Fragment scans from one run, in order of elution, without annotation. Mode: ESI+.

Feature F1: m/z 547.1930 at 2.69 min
233.0513 55
233.0833 132
249.1131 62
309.1318 36
336.9833 52
337.0311 101
337.1035 999
338.1052 188
339.1061 47
365.1297 35

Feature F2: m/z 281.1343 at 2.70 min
85.1055 36
93.0597 65
105.0321 56
109.0203 38
119.0478 69
124.0756 66
136.0872 57
141.0502 70
151.0715 40
153.0983 44
163.1348 54
164.9984 41
165.1566 66
181.0811 35
185.1559 56
192.0749 53
197.0105 52
199.1830 93
205.0884 128
206.0898 52
219.0984 66
235.0850 38
237.1140 47
238.1634 49
253.0998 39
262.0740 44
263.1075 60
263.1813 36
264.0945 42
265.2109 46
265.2511 184
279.1260 48
279.1705 75
279.1948 53
279.2349 74
281.1346 999

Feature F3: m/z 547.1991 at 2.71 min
233.0756 183
337.0102 31
337.1049 999
338.1007 216

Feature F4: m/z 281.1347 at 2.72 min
91.0562 135
95.0899 249
97.1059 99
105.0293 81
109.0558 105
121.1028 121
125.9054 127
127.0460 139
151.0637 127
153.1315 115
163.1088 105
171.1242 97
177.0596 125
179.1729 85
181.1191 123
187.0785 115
191.1080 93
199.1592 93
207.1727 89
209.0519 111
217.0659 97
219.1475 103
221.0600 95
221.2158 83
222.0699 91
236.1167 111
242.9798 83
247.2065 117
247.2471 190
263.0954 182
263.1325 87
265.0693 73
265.1360 121
279.1020 188
279.1547 83
281.1330 999

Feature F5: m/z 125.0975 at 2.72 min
83.0491 161
84.9555 135
120.9857 194
125.0954 999

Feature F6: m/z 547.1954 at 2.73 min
233.0769 186
261.0704 33
337.0200 54
337.1035 999
338.1066 221
339.1165 44

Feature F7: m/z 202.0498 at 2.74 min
85.0647 89
87.0338 94
113.0985 89
126.0425 52
141.0902 72
143.0954 156
156.0075 39
162.0343 59
165.0949 96
171.1048 42
173.0503 64
176.9758 49
183.1444 68
185.1210 39
202.0501 999

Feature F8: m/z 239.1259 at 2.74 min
95.0857 214
99.0441 739
104.9406 160
105.0243 227
105.0397 336
106.0355 294
107.0885 222
123.0825 201
125.0930 176
157.0897 88
163.0728 999
164.0709 231
177.0740 55
186.0435 134
215.0580 340
220.0541 109
220.0878 197
221.0045 222
222.1545 160
223.0330 285
233.0389 151
233.0738 374

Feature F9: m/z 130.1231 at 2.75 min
101.0583 146
103.0427 108
130.1232 999

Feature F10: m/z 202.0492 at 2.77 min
97.0581 68
125.0908 89
135.1142 73
137.0921 51
143.1040 125
149.0976 94
167.1111 59
202.0502 999

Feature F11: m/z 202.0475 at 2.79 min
93.0582 39
109.0616 173
119.0902 99
144.0322 125
144.1130 88
167.1105 35
178.9974 125
181.0225 161
183.1393 150
202.0470 999

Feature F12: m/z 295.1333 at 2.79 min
97.0921 213
126.1021 263
149.0830 232
151.0404 354
151.0816 245
163.0863 218
165.0851 591
179.0669 259
181.0446 218
183.0358 191
189.0635 227
194.0757 227
201.0038 227
207.0847 268
208.0845 268
208.1439 254
211.0722 268
220.8815 195
221.1252 259
234.1658 191
235.0750 227
235.0955 232
237.1134 195
238.0910 200
251.1799 232
253.0813 304
257.1429 309
258.1145 241
259.2036 236
273.0675 309
275.1430 218
276.1497 341
277.1280 395
289.0997 218
293.1245 622
295.1358 999

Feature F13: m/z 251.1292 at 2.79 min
111.0476 540
123.0268 837
125.0964 891
154.1310 459
158.0943 567
165.0419 743
175.0394 513
195.0850 648
207.1087 945
214.1253 999
218.8205 567
221.0434 607
233.1019 729
235.1369 743
235.2051 513
244.0975 581

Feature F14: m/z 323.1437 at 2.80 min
105.0347 57
115.0682 50
125.1008 66
152.9592 90
157.1243 77
171.0492 43
185.1011 59
195.1083 49
198.1294 51
211.1343 51
213.1792 68
218.9897 48
233.0223 56
239.2249 59
241.0671 70
241.1175 41
247.1118 73
255.0464 59
255.0742 45
265.2382 62
267.0527 57
267.1115 52
271.1423 41
272.0069 74
279.0335 75
279.0845 39
279.2322 58
283.2159 104
283.2588 36
289.1877 36
305.1388 71
306.1417 44
321.1179 77
321.1560 80
321.2413 94
323.1454 999

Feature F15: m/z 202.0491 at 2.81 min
91.0545 127
95.0892 179
143.1053 115
155.0701 132
156.1277 118
183.1042 174
184.1355 80
186.1220 118
202.0496 999

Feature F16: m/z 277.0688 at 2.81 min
97.0666 678
181.0492 511
183.0443 416
189.1103 464
191.0966 951
214.0810 690
219.1407 583
220.1115 452
229.9776 749
231.1331 155
235.1042 357
237.1160 500
241.0260 915
244.1317 571
251.0814 226
257.1368 654
257.1613 725
258.1494 155
260.1024 999
261.0757 595
261.1590 951
268.0497 190
275.0660 713
275.1313 630

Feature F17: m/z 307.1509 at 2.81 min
95.0515 93
99.0420 101
125.1148 18
127.0749 14
143.0705 64
145.0202 75
154.9642 89
165.0034 41
173.0250 82
173.1161 64
175.0391 72
177.0392 40
179.0865 68
179.1176 32
189.0499 76
193.0833 90
200.0201 55
203.0655 61
206.1094 58
211.1229 53
229.0760 66
231.0536 66
237.0686 99
247.0892 72
249.1077 110
253.0817 55
264.9759 44
265.1115 68
266.1481 61
279.1136 64
284.0587 67
289.1006 44
289.1366 72
291.1103 70
307.1524 999

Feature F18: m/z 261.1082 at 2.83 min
95.0503 36
103.0348 53
119.0804 65
123.0830 48
131.1588 55
141.0545 62
143.1124 41
162.0572 51
165.1222 52
171.1273 44
173.0996 53
179.0023 50
183.0992 107
183.1424 41
184.1081 46
189.0633 53
189.0861 48
205.0778 40
216.1128 26
227.1259 62
228.0286 12
233.1725 34
236.0067 69
239.9987 50
243.0852 61
243.1283 43
261.1048 999

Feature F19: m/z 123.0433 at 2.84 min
105.0371 219
123.0428 999

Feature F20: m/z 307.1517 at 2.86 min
107.0792 648
111.0739 715
127.0379 810
129.0887 810
152.0711 378
157.0846 540
159.0626 999
163.0748 810
164.0679 661
175.0715 162
183.0478 567
197.0065 864
207.0159 540
210.1211 567
225.1502 783
231.1097 337
237.0138 243
240.1409 715
248.0339 432
250.1166 810
259.0541 324
262.0802 729
266.0036 661
269.1072 580
270.0710 729
270.1711 944
271.0278 513
272.6958 216
285.0639 837
287.0978 513
289.1259 837
289.1484 688
290.1839 283
298.0820 270
305.1386 675

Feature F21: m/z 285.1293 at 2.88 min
96.0901 82
99.0454 87
99.1202 85
100.0863 74
119.0877 87
125.0965 87
135.1152 82
143.1141 87
157.1295 100
157.1635 111
163.0753 88
172.0561 134
177.0533 114
179.0513 100
181.0746 78
181.1198 72
189.0990 93
209.1932 77
214.0776 128
223.1369 142
231.0994 123
237.0827 85
247.1646 100
247.2321 149
249.1519 83
250.1093 88
253.1493 110
259.0804 149
265.1544 114
267.1671 82
268.1837 95
269.1327 78
279.0799 90
282.1095 88
283.1554 172
285.1312 999

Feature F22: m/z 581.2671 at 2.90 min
265.1390 53
267.1569 999
268.1583 150
337.1029 184

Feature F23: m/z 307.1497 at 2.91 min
89.0601 137
101.0841 119
121.0605 122
133.0553 195
153.0932 129
171.0927 124
173.1195 109
174.1189 137
177.1222 152
181.0977 152
182.0516 94
196.9981 129
203.1762 157
215.0282 140
218.1027 91
239.1554 228
249.0664 114
253.1367 145
265.0848 104
283.0219 99
289.1712 137
289.2093 119
289.2632 74
291.1547 58
291.2311 134
305.0867 96
305.1295 281
305.2354 205
307.1465 999

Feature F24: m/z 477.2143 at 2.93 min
85.0271 71
167.1064 73
185.0865 64
195.0844 88
212.0727 81
219.0823 67
219.1019 82
223.0744 186
225.0779 79
226.0828 62
233.0784 198
237.0924 82
238.1009 70
251.1107 249
253.1130 111
261.1258 64
262.0696 66
264.0540 76
264.1658 64
265.0891 68
265.1402 126
266.1313 91
267.0741 104
267.1518 999
268.1611 315
269.1659 105
279.0834 65
279.1405 506
280.1461 92
297.1490 671
298.1530 301
315.1580 71
321.1448 64
349.1305 69
423.1863 67
459.1805 64

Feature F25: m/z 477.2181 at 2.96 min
197.0532 53
219.0822 51
222.0756 41
223.0704 47
224.1357 50
225.0882 47
231.0832 46
233.0791 134
236.0955 37
237.0933 67
238.0955 66
241.0700 39
249.0885 43
249.1432 67
251.1311 49
265.0793 47
265.1382 37
266.1484 45
267.1017 139
267.1580 999
268.1553 223
269.1261 49
277.1033 52
279.1384 45
280.1200 70
297.0486 50
297.1259 68
297.1571 137
305.1264 41
309.1660 57
315.1608 70
338.2294 41
365.0461 40
404.1599 46
421.1247 45
475.2734 64

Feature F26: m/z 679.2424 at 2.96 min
337.1024 588
337.1634 40
338.0673 38
338.1039 56
365.0512 99
365.1369 999
366.1364 204
367.1746 50

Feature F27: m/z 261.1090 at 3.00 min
123.0294 37
123.0683 26
125.0441 21
125.0951 17
173.1001 26
173.1330 31
189.0979 81
202.9766 47
204.0378 35
207.1406 19
209.1492 34
215.0516 25
219.1221 27
226.1536 25
227.1253 128
227.1555 36
233.0282 35
235.1256 37
243.1408 21
245.0758 33
245.1425 138
259.1519 14
261.1118 999

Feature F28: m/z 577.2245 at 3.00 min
149.0408 15
168.0774 16
175.0815 11
179.0900 11
183.0907 12
185.1215 13
225.0422 11
233.0796 17
261.0621 14
261.1127 78
262.1123 19
265.0960 23
265.1447 56
267.1537 27
281.0816 11
305.1422 11
307.1008 15
337.0402 41
337.1051 284
337.1750 11
338.0690 14
338.1033 34
339.1028 17
339.1643 15
358.1629 13
365.0486 24
365.0909 80
365.1299 187
366.1506 75
445.1848 18
461.1033 12
465.1187 13
504.4241 12
547.2075 11
575.2162 38
577.2261 999

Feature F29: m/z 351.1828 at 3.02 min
118.0817 283
145.0389 188
171.0808 199
179.0912 73
183.1040 222
184.0323 142
192.0534 176
204.0717 130
209.0843 176
213.0940 203
215.0254 188
219.0943 218
227.1944 191
229.0992 161
233.1452 134
234.0610 291
251.0959 279
251.1409 176
261.0950 168
265.0473 69
269.1732 146
271.8105 115
275.1290 161
289.1097 253
297.1071 211
299.0567 126
305.1459 184
317.1225 103
333.0932 142
333.3058 88
334.1876 88
335.1187 172
349.0617 130
349.1004 146
349.1317 398
349.1681 999

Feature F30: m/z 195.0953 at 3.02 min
91.0560 555
105.0293 349
151.0225 840
167.0715 824
176.1679 999
177.1311 714
177.1533 682

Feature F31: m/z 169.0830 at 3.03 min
95.0869 851
109.0283 868
133.0923 393
140.0707 999
151.0783 950
151.0945 590

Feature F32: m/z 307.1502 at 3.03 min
125.0761 28
125.9855 29
135.0802 13
159.0575 19
159.1051 8
171.0672 31
175.0943 31
179.0865 15
183.1010 12
191.1276 14
193.0607 30
194.0971 32
196.8997 13
218.0288 26
223.1004 12
227.0898 23
233.0655 18
247.0558 24
253.1137 19
254.0688 21
266.1076 24
271.0951 8
277.2235 22
287.0767 30
287.1559 19
289.0806 32
289.1037 25
289.1321 13
289.1867 20
290.1414 44
291.1179 19
304.1781 15
305.0898 23
305.1366 61
305.2291 33
307.1489 999

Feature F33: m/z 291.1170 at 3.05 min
105.0346 43
153.0203 24
153.1009 61
155.0382 14
173.0832 32
173.1031 24
193.0851 28
223.8843 29
243.0975 35
249.0756 36
251.0921 43
256.1468 36
267.0080 38
288.3572 30
289.0445 37
289.1281 34
291.1191 999

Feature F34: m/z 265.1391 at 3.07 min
99.0385 25
109.0602 18
146.0762 18
160.9981 22
171.0870 17
173.0003 20
173.0553 49
177.0786 20
177.1016 16
179.1189 24
180.0687 21
185.1223 16
189.1316 24
189.1815 20
190.0640 19
197.1241 17
205.0419 27
205.0819 99
206.0828 22
207.0737 16
207.0982 71
209.1131 48
217.0870 20
223.0941 18
229.1222 20
229.1437 36
230.1301 18
235.0906 20
247.1732 22
248.2430 23
249.1148 33
249.1360 24
263.0835 20
263.1177 17
263.1541 18
265.1387 999

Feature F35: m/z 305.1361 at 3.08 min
98.1035 756
113.0155 432
133.0641 378
137.0616 999
153.0833 527
166.0584 958
179.0661 675
181.0853 675
190.1118 527
191.0313 432
196.1787 783
199.1514 878
207.1208 661
209.0900 608
227.1751 581
231.0226 688
245.0264 904
245.0527 742
249.1817 688
251.1135 661
251.1465 742
251.1634 648
252.0479 756
260.1659 688
267.0539 527
287.1542 688
289.1418 446
303.0978 567
303.1539 324
303.1837 661

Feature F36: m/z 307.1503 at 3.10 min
135.0804 20
149.0990 11
151.0399 26
171.0748 24
178.0387 21
179.0511 8
179.0915 17
188.1053 40
193.0461 17
203.0097 8
214.1128 18
215.1434 20
217.0381 28
224.1233 16
227.0212 15
229.0677 23
235.0969 15
238.9740 23
241.0452 22
244.1261 19
245.0663 35
251.2037 19
263.0719 16
265.1692 10
273.0756 22
274.0889 17
283.0339 19
289.1357 43
290.8585 6
291.1158 27
305.1308 48
307.1516 999

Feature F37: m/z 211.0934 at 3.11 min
98.9823 35
105.0342 129
107.0565 14
149.0133 54
149.0616 432
149.1558 16
150.0427 14
193.0880 32
193.1571 27
211.0933 999

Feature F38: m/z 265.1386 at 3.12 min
91.0422 18
101.0595 20
111.0811 32
121.1028 24
141.1271 18
173.0696 24
173.0984 32
182.0725 17
185.1328 20
189.1181 54
190.0642 89
190.1140 25
191.0944 36
191.1133 23
194.1257 23
197.0565 24
201.1289 29
205.0836 32
206.0853 25
207.1334 27
209.0707 32
209.1131 68
213.1257 22
218.0637 20
219.1398 24
230.1203 19
231.1113 22
231.1946 23
235.0907 24
236.0657 17
245.1567 25
247.2339 26
249.0939 31
249.1418 64
263.1298 41
265.1403 999

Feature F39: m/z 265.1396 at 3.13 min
97.0632 72
111.0832 35
113.0915 29
137.1252 47
139.0669 23
141.0650 52
145.0366 37
164.0689 47
167.0488 37
176.0782 42
178.1935 23
183.0343 36
183.1067 30
189.0792 30
205.0842 90
208.0724 40
209.0673 25
209.1174 110
217.0761 48
219.1042 31
224.0872 18
229.0912 31
229.1367 30
236.8621 9
238.9946 40
242.2582 13
247.1323 29
247.2391 29
249.0980 156
249.1219 122
249.1526 80
254.0086 27
263.1303 45
265.1404 999

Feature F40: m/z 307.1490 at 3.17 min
95.0505 58
98.9931 37
99.0420 88
138.0564 38
149.0668 62
165.0983 50
169.1192 52
173.1170 35
183.0935 50
183.1779 36
189.0500 57
201.0631 61
203.0663 46
205.0507 31
223.1201 61
227.1829 33
229.0787 49
230.1139 48
259.1060 57
262.1650 56
263.0838 54
266.1510 50
270.1662 40
271.1096 55
274.1692 50
277.1068 51
283.0824 51
284.0442 56
289.0001 62
290.1032 48
290.1871 52
291.1481 38
302.0946 36
303.0947 68
305.1901 61
307.1505 999

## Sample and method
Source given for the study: environmental samples
Mass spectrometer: maXis
Material: soil swab near human cadaver
Method: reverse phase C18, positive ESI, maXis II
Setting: temperate forest facility
Treatment: cadaver decomposition
Data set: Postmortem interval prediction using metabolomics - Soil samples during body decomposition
